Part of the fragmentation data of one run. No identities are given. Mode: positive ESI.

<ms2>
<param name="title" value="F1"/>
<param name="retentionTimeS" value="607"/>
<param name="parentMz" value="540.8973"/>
<peak_mz>135.0007 158.9625 200.9508 202.9502 207.9593 226.9541 228.9524 265.9652 268.9474 269.1424 270.9780 294.9617 321.1605 336.9287 360.9474 380.9462 405.9307 406.9418 470.8699 471.3451 472.9105 473.4256 476.2575 496.8580 538.3326 538.6097 539.2612 539.3320</peak_mz>
<rel_int>104 112 999 97 72 158 87 224 102 81 100 130 83 423 75 112 81 122 93 102 89 95 99 100 104 77 99 112</rel_int>
</ms2>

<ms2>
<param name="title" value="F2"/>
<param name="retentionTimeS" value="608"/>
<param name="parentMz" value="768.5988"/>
<peak_mz>158.9603 184.0743 185.0776 200.9394 226.9522 294.9397 302.8997 321.1463 362.9226 375.3000 412.8526 413.0266 413.2711 427.2175 430.9163 462.8974 470.3432 481.1561 488.8567 519.8757 540.8816 609.2978 634.9047 710.5127 766.4725 766.5659 768.5898 768.6002</peak_mz>
<rel_int>90 999 203 44 334 127 45 44 212 49 45 46 61 50 143 47 45 47 43 45 42 42 58 60 43 48 67 93</rel_int>
</ms2>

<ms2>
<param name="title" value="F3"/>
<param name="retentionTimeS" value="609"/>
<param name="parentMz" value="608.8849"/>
<peak_mz>135.0110 158.9607 160.9750 200.9532 201.9594 215.0066 226.9491 249.1080 253.1068 268.9478 270.0054 270.9691 272.9270 275.1607 280.9982 283.2634 333.1437 336.8409 336.9323 338.9370 371.1696 381.2925 402.2867 468.8819 499.7686 503.4325 602.8511 606.3857</peak_mz>
<rel_int>97 70 60 999 64 66 348 67 100 94 63 76 70 66 68 63 80 63 84 64 74 67 70 77 63 59 59 100</rel_int>
</ms2>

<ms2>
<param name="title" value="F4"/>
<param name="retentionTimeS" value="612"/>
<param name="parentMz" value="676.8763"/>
<peak_mz>91.0530 132.9686 158.9651 176.0236 197.9680 200.9509 208.9471 226.9496 230.9223 265.9571 268.9396 269.9290 270.9748 276.9252 298.1000 336.9247 337.9178 352.8555 372.8932 378.9085 388.8946 439.1535 446.9086 447.3279 451.0481 466.5643 495.8457 497.1671</peak_mz>
<rel_int>121 118 286 121 106 999 101 599 150 141 160 116 419 104 109 632 113 121 118 109 131 118 121 128 143 113 133 109</rel_int>
</ms2>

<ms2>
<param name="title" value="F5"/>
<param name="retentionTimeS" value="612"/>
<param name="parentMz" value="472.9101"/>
<peak_mz>135.0019 135.0581 198.9802 200.9518 203.7670 219.1282 221.9714 226.9486 265.9670 269.0110 270.9748 279.0388 297.1147 341.2477 347.2035 380.8480 395.1479 398.8675 401.2478 403.2515 424.3499 470.3632 470.5361 470.5750 471.2355 471.2814 471.3318 471.4064</peak_mz>
<rel_int>451 118 142 999 100 164 124 115 145 148 263 91 164 109 115 121 151 106 145 139 164 139 112 124 121 188 245 121</rel_int>
</ms2>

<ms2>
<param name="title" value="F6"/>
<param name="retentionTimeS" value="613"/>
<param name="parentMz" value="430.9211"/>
<peak_mz>90.9767 107.9661 137.0969 158.9311 158.9638 165.0965 226.9523 227.9419 294.9414 309.2750 311.2889 312.2852 322.8607 365.1073 385.3406 403.2250 429.3138</peak_mz>
<rel_int>245 114 127 40 999 96 181 67 82 56 91 82 118 120 38 49 147</rel_int>
</ms2>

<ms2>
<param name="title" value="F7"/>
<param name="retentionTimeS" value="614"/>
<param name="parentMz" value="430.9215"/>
<peak_mz>90.9785 108.0903 150.1298 158.9655 160.9699 205.1252 215.1408 226.9510 229.0792 232.8629 291.3061 292.9115 294.7127 305.2599 311.2966 317.0796 317.2108 363.9106 375.2542 429.3185</peak_mz>
<rel_int>342 169 116 999 75 91 91 245 125 43 87 63 63 113 253 108 55 48 101 87</rel_int>
</ms2>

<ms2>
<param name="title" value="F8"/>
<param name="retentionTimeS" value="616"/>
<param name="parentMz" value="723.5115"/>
<peak_mz>135.0076 158.9611 200.9676 226.9576 242.9271 243.9394 244.9724 299.0190 310.9325 334.2775 336.9243 337.9370 364.9283 379.9110 382.9921 420.8858 422.8847 430.9056 447.9099 448.9179 472.9105 474.4264 498.8932 515.8689 516.9012 573.1494 627.9385 719.5303</peak_mz>
<rel_int>230 313 186 999 190 416 210 194 174 218 170 198 333 230 210 218 210 186 190 166 166 166 329 242 210 238 210 178</rel_int>
</ms2>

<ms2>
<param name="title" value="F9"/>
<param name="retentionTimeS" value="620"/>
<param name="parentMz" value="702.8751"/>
<peak_mz>158.9635 200.9507 216.9131 226.9507 227.9639 233.1451 243.1381 243.9269 270.9902 294.9417 315.1861 336.9244 362.9219 362.9667 364.1911 430.9089 445.2355 477.2222 478.3401 490.4421 498.8918 501.8478 502.8737 603.4025 629.7452 655.0708 699.5295 700.5967</peak_mz>
<rel_int>196 73 49 999 67 59 69 55 49 170 70 63 202 55 60 68 70 66 84 50 66 64 70 53 50 58 50 53</rel_int>
</ms2>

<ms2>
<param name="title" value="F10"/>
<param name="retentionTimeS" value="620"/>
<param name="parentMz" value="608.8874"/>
<peak_mz>135.0079 136.0061 146.9788 158.9626 174.9538 200.8040 200.9511 203.0324 209.1175 226.9532 227.9498 240.9120 249.1547 265.9579 270.9783 277.1678 315.2144 336.9351 345.9263 374.8876 375.9480 404.9209 407.1466 439.3300 472.9148 559.8629 564.2792 606.4071</peak_mz>
<rel_int>138 181 113 269 143 118 999 136 113 350 138 138 154 284 161 111 141 269 133 111 176 161 126 111 126 148 116 206</rel_int>
</ms2>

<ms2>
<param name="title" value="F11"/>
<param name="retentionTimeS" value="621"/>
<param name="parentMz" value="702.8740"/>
<peak_mz>65.0768 129.9846 158.9649 190.9262 200.9452 226.9533 228.9592 293.9826 294.9363 296.9348 298.9099 326.8934 336.9365 342.2727 362.9255 363.2776 363.9228 364.9296 368.8712 409.1422 430.9135 432.9020 488.8906 544.8649 570.8667 635.3683 638.8697 700.9855</peak_mz>
<rel_int>83 91 169 83 82 999 83 139 113 96 80 80 82 93 332 100 78 93 96 106 133 117 104 98 82 82 100 95</rel_int>
</ms2>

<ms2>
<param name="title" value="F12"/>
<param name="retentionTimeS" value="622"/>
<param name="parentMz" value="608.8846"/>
<peak_mz>82.0924 129.9869 135.0058 158.9647 196.1032 200.9535 208.8909 223.0979 226.9527 265.9631 268.9311 270.9795 278.1802 336.9300 362.9060 385.2596 404.3298 407.1841 466.8725 471.3122 471.7745 472.3323 472.9121 502.8888 594.3556 605.6358 606.4481 607.3610</peak_mz>
<rel_int>62 54 137 62 63 999 63 72 296 65 51 67 55 93 82 54 55 70 53 58 63 72 112 55 50 51 67 71</rel_int>
</ms2>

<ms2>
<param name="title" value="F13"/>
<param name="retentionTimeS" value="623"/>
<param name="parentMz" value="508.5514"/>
<peak_mz>126.9753 158.9589 200.9539 226.9487 228.9529 261.8663 265.9626 267.1258 268.3013 285.2982 290.8785 304.9682 312.8592 332.1820 354.3767 371.1715 386.2558 438.2012 439.3267 451.2744 459.8463 469.3132 482.8262 493.5464 506.1469 506.3581 506.7202 506.7605</peak_mz>
<rel_int>626 853 773 653 586 386 533 866 586 506 693 480 413 453 533 519 493 506 759 693 999 466 373 586 360 493 506 640</rel_int>
</ms2>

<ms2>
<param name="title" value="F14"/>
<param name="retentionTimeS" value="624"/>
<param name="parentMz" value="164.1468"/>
<peak_mz>105.0636 106.0670 107.0742 108.0877 117.0708 119.0624 119.0797 120.0806 132.0842 133.0810 134.0974 135.1041 136.0683 136.1095 137.0451 137.1080 142.0334 146.1002 146.1229 147.1013 148.1078 148.1604 149.1208 164.1429</peak_mz>
<rel_int>103 225 81 93 82 62 130 356 96 96 629 999 34 127 41 108 48 98 74 105 146 130 103 225</rel_int>
</ms2>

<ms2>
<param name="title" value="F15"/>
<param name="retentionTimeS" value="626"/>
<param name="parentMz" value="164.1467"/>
<peak_mz>106.0615 110.0623 119.0743 120.0783 121.0875 121.8494 122.0626 122.0868 131.0730 133.0742 134.0977 135.0767 135.1058 136.1084 146.0990 147.0991 148.1111 149.1208 162.1253</peak_mz>
<rel_int>86 106 90 345 69 73 69 105 103 95 717 99 999 310 108 63 219 357 56</rel_int>
</ms2>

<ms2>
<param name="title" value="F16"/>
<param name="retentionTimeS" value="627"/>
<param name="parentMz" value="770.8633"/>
<peak_mz>90.9794 119.0066 129.9959 135.0034 158.9671 184.0739 216.9195 226.9532 227.9573 290.9091 294.9341 301.1849 302.9905 362.9270 363.9342 364.9406 382.2378 406.9589 413.2581 423.3483 430.9161 432.9305 440.1490 566.8884 571.3228 598.8466 645.4656 768.5927</peak_mz>
<rel_int>102 70 81 73 111 924 81 999 119 89 127 86 70 469 80 89 70 89 81 78 344 87 70 75 75 102 83 103</rel_int>
</ms2>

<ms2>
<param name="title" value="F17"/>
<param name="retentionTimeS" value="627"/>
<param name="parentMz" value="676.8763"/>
<peak_mz>135.0126 200.9501 226.9535 265.9515 268.9439 270.9762 271.9713 294.9431 336.9276 337.9378 338.9667 362.9228 381.3084 401.9475 404.9156 420.8868 430.9167 472.8992 473.8985 474.9375 532.8623 542.9382 566.8967 569.3883 642.4152 647.5504 652.9958 673.4449</peak_mz>
<rel_int>162 441 609 174 159 143 149 168 999 231 219 463 149 178 342 193 178 317 165 159 216 155 159 178 155 155 193 149</rel_int>
</ms2>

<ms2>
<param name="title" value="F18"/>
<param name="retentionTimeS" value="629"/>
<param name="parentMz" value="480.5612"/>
<peak_mz>140.9644 158.9491 163.9405 208.9512 226.9520 235.1191 242.2676 247.0959 252.8856 256.2960 345.2577 371.1451 372.1886 386.0450 399.2595 413.2665 423.2708 423.8033 435.3567 450.6959 478.2894 478.5593</peak_mz>
<rel_int>863 592 999 948 863 745 779 660 592 626 863 796 728 559 559 575 474 305 745 542 559 660</rel_int>
</ms2>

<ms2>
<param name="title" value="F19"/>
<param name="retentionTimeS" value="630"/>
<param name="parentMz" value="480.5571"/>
<peak_mz>162.9559 163.9380 179.0689 181.0879 191.0252 200.1537 206.0444 222.9077 227.0899 228.2761 230.9358 231.9228 240.9931 242.2924 244.8797 249.1461 254.1055 275.1512 279.8722 344.1271 360.9598 373.2106 401.3499 424.8815 465.9612 476.9542 477.7760 478.2764</peak_mz>
<rel_int>789 981 999 823 613 666 841 929 823 806 999 911 719 701 753 964 911 823 736 683 719 543 578 876 613 753 508 876</rel_int>
</ms2>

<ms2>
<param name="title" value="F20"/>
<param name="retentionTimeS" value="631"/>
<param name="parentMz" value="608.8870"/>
<peak_mz>135.0035 158.9717 173.1114 197.9777 200.9541 202.9651 216.9227 226.9505 242.9243 249.1179 265.9550 270.9749 271.9979 280.1953 283.2669 291.1501 328.9008 336.9247 353.9090 356.0651 357.0722 368.8827 378.9027 407.1360 466.8596 577.3471 605.3812 606.8883</peak_mz>
<rel_int>238 176 193 141 999 124 289 396 196 127 255 282 190 179 152 176 145 523 165 172 176 196 179 190 176 162 162 127</rel_int>
</ms2>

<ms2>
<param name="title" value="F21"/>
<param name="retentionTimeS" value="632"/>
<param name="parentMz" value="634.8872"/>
<peak_mz>90.9763 158.9649 159.9816 200.9479 226.9513 227.9546 229.1000 233.9084 243.9394 270.9771 272.0888 278.1427 294.9401 299.2496 362.9182 363.1512 363.9329 364.9131 369.8759 375.1034 455.3624 506.9297 512.8436 524.8108 566.9107 631.3793 631.4244 632.1804</peak_mz>
<rel_int>32 207 40 35 999 54 52 32 35 30 35 32 99 33 191 32 36 32 35 39 35 37 32 43 39 32 36 48</rel_int>
</ms2>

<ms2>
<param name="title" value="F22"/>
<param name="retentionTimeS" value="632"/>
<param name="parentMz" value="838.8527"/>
<peak_mz>158.9601 202.9984 226.9520 238.9976 243.9331 259.0169 265.9601 268.9694 294.9355 294.9822 336.9243 362.3287 362.9241 364.9093 364.9891 365.9974 428.1723 430.9114 498.8904 499.8969 537.2988 554.3388 564.8939 566.8870 666.7923 678.4104 835.5200 836.6820</peak_mz>
<rel_int>266 95 999 99 91 125 128 93 104 108 97 115 700 112 106 91 130 962 195 134 91 108 89 108 115 115 91 147</rel_int>
</ms2>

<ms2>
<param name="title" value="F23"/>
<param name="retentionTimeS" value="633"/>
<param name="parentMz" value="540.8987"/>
<peak_mz>129.9869 132.9886 135.0039 141.0537 147.0801 158.8708 158.9637 174.9538 200.9528 226.9538 242.9426 268.8584 268.9694 270.9779 310.9290 323.1716 336.9353 340.9032 353.1594 365.1945 393.1577 404.9329 458.8557 475.2808 497.2928 522.5610 538.6144 539.3490</peak_mz>
<rel_int>143 85 303 81 113 83 73 93 999 228 101 101 77 99 89 71 67 95 87 97 93 81 113 93 83 103 139 83</rel_int>
</ms2>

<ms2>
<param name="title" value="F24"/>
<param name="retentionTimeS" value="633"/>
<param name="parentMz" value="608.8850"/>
<peak_mz>111.1195 119.1257 131.1234 135.0053 158.9611 159.9663 165.0989 175.9581 197.9740 200.8237 200.9521 226.9516 270.9640 283.2709 294.9378 325.9539 336.9226 378.8089 380.2512 413.2773 430.8946 494.7929 542.8488 577.3977 589.8015 606.3392 606.3979 606.7999</peak_mz>
<rel_int>105 85 127 73 122 80 91 105 69 105 999 218 125 122 87 107 236 104 71 96 85 71 71 105 73 82 93 78</rel_int>
</ms2>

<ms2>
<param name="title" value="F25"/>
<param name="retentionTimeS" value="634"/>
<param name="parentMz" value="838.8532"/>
<peak_mz>150.0662 158.9668 200.9533 202.9786 226.9521 239.1391 242.9240 268.1345 294.9322 333.2232 339.9485 362.9260 362.9751 363.9331 379.9331 421.8990 424.0724 430.9125 431.9142 432.9168 451.5272 498.9031 534.3506 566.8948 601.3852 645.5146 710.7702 820.7382</peak_mz>
<rel_int>91 107 117 85 701 139 107 91 353 97 83 868 101 83 117 93 119 999 216 174 121 228 97 174 95 101 91 85</rel_int>
</ms2>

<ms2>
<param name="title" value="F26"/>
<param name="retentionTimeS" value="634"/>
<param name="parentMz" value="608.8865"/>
<peak_mz>129.9865 135.0018 149.9395 158.9639 198.9583 200.9531 201.9450 202.9870 226.9516 249.1516 265.9674 266.9626 268.9488 270.0050 270.9690 288.8889 310.9325 336.9388 353.2342 366.9156 378.9067 415.2703 446.9126 477.2092 514.8828 556.8533 606.4030 607.3688</peak_mz>
<rel_int>189 103 96 112 131 999 143 108 428 124 136 201 134 136 246 134 167 120 136 105 139 153 115 100 115 131 98 112</rel_int>
</ms2>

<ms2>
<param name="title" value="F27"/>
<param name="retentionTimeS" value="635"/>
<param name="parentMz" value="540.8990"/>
<peak_mz>129.9885 132.9621 132.9839 135.0045 158.9692 197.9715 200.9517 201.9621 202.9598 203.0581 216.9191 226.9407 227.9599 242.9335 261.1482 265.9613 270.9729 271.2001 272.0463 295.0611 295.1192 318.9888 336.9209 350.2112 353.2531 363.9370 475.3679 539.3354</peak_mz>
<rel_int>158 144 180 280 163 117 999 122 191 128 122 234 147 131 128 117 242 98 166 163 133 120 125 106 120 120 131 128</rel_int>
</ms2>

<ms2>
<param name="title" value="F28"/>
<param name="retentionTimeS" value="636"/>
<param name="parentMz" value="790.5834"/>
<peak_mz>184.0755 200.9542 201.9536 226.9509 227.9609 243.9475 311.9178 362.9349 363.9331 378.9228 380.9559 404.9149 447.9084 448.9641 453.1867 472.8891 474.9124 498.8921 507.3109 519.4768 526.8328 608.5129 684.8329 729.4944 731.4982 732.5063 787.3776 790.5790</peak_mz>
<rel_int>279 177 192 999 201 276 165 237 159 156 240 162 156 201 207 156 171 153 186 159 153 216 174 153 339 405 168 351</rel_int>
</ms2>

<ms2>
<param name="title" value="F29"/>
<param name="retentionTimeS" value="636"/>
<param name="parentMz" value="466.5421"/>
<peak_mz>90.9792 130.1545 135.0077 136.0085 158.9595 214.2484 222.9131 226.9634 242.2763 243.2717 263.1105 265.1384 265.9622 303.1701 350.9751 378.1897 385.3718 401.1615 423.8800 447.3127 451.3245 463.3131 464.2989 464.3461</peak_mz>
<rel_int>804 480 714 519 999 480 415 935 610 740 402 766 532 519 610 623 506 532 285 597 662 480 662 428</rel_int>
</ms2>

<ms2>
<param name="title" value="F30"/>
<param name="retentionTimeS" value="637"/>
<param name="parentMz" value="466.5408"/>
<peak_mz>96.9278 129.9822 134.0270 135.0080 158.9699 181.1146 215.9913 223.9070 226.9548 237.1159 240.1317 244.1203 293.1673 362.2576 363.2431 371.2598 401.2619 421.1563 448.4337 457.1532 464.3126 464.4198 466.5368</peak_mz>
<rel_int>153 139 153 94 117 155 142 175 128 130 83 122 103 108 105 128 158 133 100 125 150 175 999</rel_int>
</ms2>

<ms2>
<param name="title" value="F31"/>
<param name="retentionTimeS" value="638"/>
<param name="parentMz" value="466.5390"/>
<peak_mz>128.9569 129.9889 158.9661 195.1045 200.9576 214.2525 226.9593 230.0543 230.9305 242.2684 242.2932 249.9265 284.3355 295.1345 323.1343 385.1630 390.8472 399.2050 405.2639 428.3974 429.2588 437.1912 451.1875 452.0757 460.9370 462.1941 464.3011 466.5361</peak_mz>
<rel_int>145 297 221 105 82 108 97 221 137 89 89 121 87 87 74 92 152 76 87 95 142 74 116 89 76 89 126 999</rel_int>
</ms2>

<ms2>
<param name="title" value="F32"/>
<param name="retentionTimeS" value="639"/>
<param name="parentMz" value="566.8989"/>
<peak_mz>90.9776 107.0852 129.9914 140.9549 158.9658 200.9428 210.1122 225.0521 226.9515 227.2232 227.9551 229.7850 250.1051 284.3044 294.9045 294.9316 298.9133 318.9256 327.3469 340.8932 362.9420 363.9265 371.1642 379.1394 434.0496 483.2509 525.2548 546.1244</peak_mz>
<rel_int>48 42 39 42 364 38 38 46 999 47 103 34 57 39 54 78 39 43 47 50 87 35 34 37 43 64 41 51</rel_int>
</ms2>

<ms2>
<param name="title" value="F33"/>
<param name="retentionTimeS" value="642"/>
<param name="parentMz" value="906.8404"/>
<peak_mz>134.9939 158.9609 200.9528 226.9507 227.9609 270.9822 291.0105 294.9443 315.9960 362.9218 363.9268 405.3018 430.9149 446.8751 498.9030 499.9285 519.3908 520.4027 520.9159 566.8739 574.8474 608.9055 634.8870 676.9034 702.8416 703.4571 849.5403 904.6899</peak_mz>
<rel_int>153 139 162 785 136 168 162 249 151 440 159 159 999 116 316 110 119 136 133 466 133 113 263 182 275 127 127 151</rel_int>
</ms2>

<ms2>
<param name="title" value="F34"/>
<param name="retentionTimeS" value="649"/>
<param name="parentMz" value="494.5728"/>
<peak_mz>134.9954 137.0566 139.1333 150.1289 158.9693 207.1384 210.1192 212.0971 216.9297 221.1475 226.9497 242.2937 246.1064 248.9338 270.3139 308.1370 310.9276 312.8642 331.8933 352.8961 354.8540 359.2350 419.2116 428.1786 437.1907 489.4223 492.5268 492.5577</peak_mz>
<rel_int>535 515 636 636 696 343 373 535 596 323 858 585 596 424 858 403 444 353 625 363 545 474 353 363 343 474 585 999</rel_int>
</ms2>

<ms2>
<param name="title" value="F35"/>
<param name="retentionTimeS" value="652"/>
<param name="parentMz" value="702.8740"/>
<peak_mz>79.0552 158.9662 200.9656 226.9500 227.9539 228.9516 242.0059 245.7728 249.1759 267.2089 294.9344 305.1577 336.9123 354.8919 357.2352 362.2404 362.9248 430.9095 430.9410 437.8905 447.2940 491.1944 498.9079 520.8137 567.4681 578.3287 633.4893 661.8504</peak_mz>
<rel_int>65 226 62 999 166 57 70 59 54 52 163 70 55 58 56 54 297 121 63 61 55 69 97 59 56 75 60 73</rel_int>
</ms2>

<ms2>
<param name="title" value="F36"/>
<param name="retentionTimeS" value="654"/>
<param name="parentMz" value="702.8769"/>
<peak_mz>90.9737 120.9860 132.9945 158.9657 174.0235 226.9522 227.9531 228.9589 229.1487 277.1153 286.9713 294.9407 313.1408 336.9360 352.8871 361.1523 362.9273 363.0534 429.3147 430.9123 432.9304 494.5726 498.8884 504.8582 569.3596 600.8155 610.8524 614.5322</peak_mz>
<rel_int>38 44 56 132 50 999 59 44 36 39 41 160 37 52 40 52 318 44 41 109 47 49 45 46 36 37 46 38</rel_int>
</ms2>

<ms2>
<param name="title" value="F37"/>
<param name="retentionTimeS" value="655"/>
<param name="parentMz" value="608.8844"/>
<peak_mz>129.9888 132.9943 135.0008 158.9662 200.1082 200.9226 200.9522 202.9900 226.9492 239.0839 268.9369 268.9695 276.9427 283.2610 294.9483 307.9500 329.2500 336.9242 340.2240 362.9202 383.2105 420.8330 439.8518 444.8831 467.8306 497.3908 514.4000 606.8837</peak_mz>
<rel_int>84 103 101 101 94 78 999 78 207 122 124 103 84 84 103 101 77 260 109 77 96 92 96 82 94 90 86 82</rel_int>
</ms2>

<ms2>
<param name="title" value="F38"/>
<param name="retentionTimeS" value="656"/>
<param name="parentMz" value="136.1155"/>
<peak_mz>93.0771 94.0743 95.0846 103.0559 104.0604 106.0655 106.9549 107.0699 115.0534 117.0601 118.0639 118.9518 119.0693 120.0548 120.0814 121.0887 122.0903 122.9724 132.0751 134.0965 136.1122</peak_mz>
<rel_int>80 65 79 94 98 492 25 78 75 53 68 36 69 64 690 999 251 39 82 266 409</rel_int>
</ms2>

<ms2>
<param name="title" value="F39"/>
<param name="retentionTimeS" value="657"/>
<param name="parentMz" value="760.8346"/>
<peak_mz>148.9562 158.9642 200.9552 216.9211 218.9162 223.0996 226.9523 243.9512 265.9549 270.9811 294.9268 310.9177 314.1651 336.9219 352.8958 353.0351 354.9122 358.0749 362.9380 404.8874 421.9059 422.8746 441.8729 490.8729 494.5705 567.8764 634.8581 701.5453</peak_mz>
<rel_int>125 201 127 219 168 125 999 133 242 145 194 122 150 120 446 127 166 115 240 133 155 135 127 255 150 148 140 125</rel_int>
</ms2>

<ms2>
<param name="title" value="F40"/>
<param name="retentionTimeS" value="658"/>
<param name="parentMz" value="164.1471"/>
<peak_mz>105.0759 106.0626 110.0624 115.0576 117.0709 118.0635 119.0668 120.0817 121.0873 122.0978 132.0843 133.0765 134.0960 134.1231 134.9472 135.1048 135.8410 135.9130 146.0954 147.1063 148.1127 149.1193 150.1170 162.1202</peak_mz>
<rel_int>83 47 58 55 65 92 76 171 156 59 53 62 482 58 77 999 67 30 89 80 159 187 122 71</rel_int>
</ms2>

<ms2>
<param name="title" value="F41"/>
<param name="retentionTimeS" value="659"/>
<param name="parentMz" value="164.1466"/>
<peak_mz>93.0561 93.0695 104.0463 106.0692 108.0838 117.0538 118.0679 119.0659 120.0815 121.0872 132.0825 134.0970 135.1061 136.1061 146.1021 147.0842 147.1008 147.9937 148.0889 148.1128 149.1227 150.1257 151.0941 164.1430</peak_mz>
<rel_int>109 100 114 92 105 105 91 127 254 118 91 999 918 96 114 89 187 51 87 219 372 105 78 294</rel_int>
</ms2>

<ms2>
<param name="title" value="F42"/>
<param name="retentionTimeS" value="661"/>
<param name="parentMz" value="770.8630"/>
<peak_mz>106.0640 134.9987 150.1226 158.9561 184.0742 200.9596 226.9524 228.9567 265.9678 269.1234 288.8996 294.9373 295.9379 298.0328 362.9267 363.9271 365.0013 405.9236 430.9164 432.9120 434.8954 498.8936 498.9862 582.8826 654.4102 682.5651 705.4705 768.5883</peak_mz>
<rel_int>88 73 77 91 303 73 999 79 91 77 100 313 70 86 958 145 70 73 454 116 70 145 70 83 83 96 71 97</rel_int>
</ms2>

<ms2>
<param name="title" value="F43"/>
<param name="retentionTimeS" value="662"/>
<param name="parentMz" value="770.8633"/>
<peak_mz>107.0240 119.0942 158.9656 159.9677 184.0781 184.1116 226.9550 227.9497 228.9664 265.9642 294.9423 311.9642 315.7190 362.9285 363.9278 364.9218 395.9005 430.9187 455.1879 494.5714 498.9005 498.9583 507.1312 566.9061 628.8469 634.9152 700.7256 701.6584</peak_mz>
<rel_int>58 80 78 62 205 69 999 78 58 76 215 61 65 742 67 112 82 215 62 70 113 85 62 111 66 63 67 62</rel_int>
</ms2>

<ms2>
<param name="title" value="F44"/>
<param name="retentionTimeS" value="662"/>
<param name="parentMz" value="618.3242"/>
<peak_mz>129.9876 222.9742 226.9598 237.1142 262.1482 265.9740 290.0968 315.0555 316.0656 317.0535 326.8951 333.0677 334.0747 335.0672 336.9345 413.1474 452.1359 519.1816 521.2264 522.2259 523.2335 524.2219 524.2286 526.3133 564.2430 577.2913 583.3333 615.5220</peak_mz>
<rel_int>86 61 159 65 78 61 61 268 70 118 73 196 69 180 82 74 58 84 999 285 403 69 89 69 82 100 66 61</rel_int>
</ms2>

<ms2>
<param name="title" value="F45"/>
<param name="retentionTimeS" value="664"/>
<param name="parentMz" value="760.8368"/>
<peak_mz>129.9878 150.1311 200.9617 208.1365 216.9263 218.9225 226.9514 227.9530 241.0093 268.9445 270.9815 271.9898 312.9708 336.9283 352.9055 354.9030 362.9553 420.8887 421.8991 422.8810 422.9626 447.9063 494.5788 532.8250 553.9040 618.8368 697.3223 758.4327</peak_mz>
<rel_int>164 184 184 211 201 154 999 174 151 158 422 171 151 164 392 194 208 158 158 178 154 194 208 168 154 164 164 198</rel_int>
</ms2>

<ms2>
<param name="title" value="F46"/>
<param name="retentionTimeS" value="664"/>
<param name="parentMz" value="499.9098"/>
<peak_mz>90.9776 137.0097 142.9167 158.9666 159.0505 159.9705 161.0193 162.9367 176.9804 226.9534 227.1215 227.9563 228.9728 230.9243 239.8961 295.0194 298.9171 337.2383 351.1872 369.1948 383.4439 434.9030 462.1787 467.3057 495.3603 496.5791 497.5493 497.5850</peak_mz>
<rel_int>60 92 27 999 36 109 87 82 82 885 44 76 33 60 44 48 78 46 78 95 44 57 81 97 43 52 86 109</rel_int>
</ms2>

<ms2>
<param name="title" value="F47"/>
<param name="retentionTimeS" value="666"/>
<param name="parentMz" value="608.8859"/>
<peak_mz>129.9856 135.0058 158.9693 197.9847 200.8936 200.9548 202.9949 206.0916 226.9548 239.9579 270.9810 271.1438 271.9801 283.2623 297.9906 298.9189 310.9287 336.9316 337.9369 363.1778 385.2545 398.2411 434.9198 437.1806 463.3563 544.3394 562.3578 606.4464</peak_mz>
<rel_int>119 263 135 103 162 999 95 128 342 126 274 112 119 119 110 112 101 171 164 144 128 166 135 103 101 117 99 99</rel_int>
</ms2>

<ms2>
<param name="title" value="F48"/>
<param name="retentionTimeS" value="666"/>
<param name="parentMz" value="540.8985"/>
<peak_mz>129.9924 132.9910 135.0088 158.9679 173.0864 181.0919 197.9763 200.9546 226.9495 229.1174 244.8784 265.9600 266.9719 270.9850 287.0176 295.1529 298.9224 307.2305 336.9352 342.1757 407.2432 407.8419 448.8378 464.9985 496.3088 537.3322 538.5739 539.3177</peak_mz>
<rel_int>136 95 93 97 74 125 71 999 117 80 117 123 82 108 102 91 80 78 78 106 87 63 67 84 80 95 132 110</rel_int>
</ms2>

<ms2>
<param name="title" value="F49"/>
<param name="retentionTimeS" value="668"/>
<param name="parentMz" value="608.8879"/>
<peak_mz>129.9874 135.0066 200.9542 201.9540 226.9531 230.9266 242.9258 265.9615 266.9548 268.9387 270.9720 271.1331 276.9434 297.0629 298.9318 336.9266 353.3528 385.2723 446.8906 448.9503 450.9809 488.8603 553.4530 574.3550 576.9047 589.3178 605.4254 607.3438</peak_mz>
<rel_int>140 204 999 123 272 99 97 108 140 92 97 99 140 119 108 230 88 233 92 130 94 119 110 110 123 88 94 112</rel_int>
</ms2>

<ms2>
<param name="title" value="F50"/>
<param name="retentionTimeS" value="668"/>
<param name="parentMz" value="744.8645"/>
<peak_mz>129.9920 135.0017 158.9673 185.0686 197.9812 200.0814 200.9535 225.0053 226.9545 251.1238 253.1431 265.9644 268.9322 268.9633 270.7728 270.9828 294.9366 305.8880 336.9280 362.9349 401.9379 404.9185 406.9247 406.9668 472.8997 495.9172 504.8519 582.9001</peak_mz>
<rel_int>283 151 289 184 174 200 700 220 477 177 148 164 299 243 191 509 148 200 999 621 233 398 164 250 227 158 197 155</rel_int>
</ms2>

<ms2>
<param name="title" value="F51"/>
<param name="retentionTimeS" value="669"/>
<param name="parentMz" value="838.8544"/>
<peak_mz>158.9630 200.9516 226.9523 227.9534 265.9524 270.9767 283.1130 283.9776 294.9369 345.2228 362.9257 363.9306 397.2109 414.2442 430.9099 431.9128 432.9205 498.8986 502.9041 507.4039 537.2288 566.8854 567.0425 609.0365 634.8613 650.8387 672.2394 837.2162</peak_mz>
<rel_int>168 83 869 78 83 98 90 78 173 105 605 110 83 83 999 130 83 347 89 98 92 262 137 87 157 96 94 83</rel_int>
</ms2>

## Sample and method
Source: Acropora yongei
Acquired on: maXis
Material: coral tissue extract
Extract: 70% methanol
Method: C18 UPLC, positive ESI, maXis Q-TOF
Dataset: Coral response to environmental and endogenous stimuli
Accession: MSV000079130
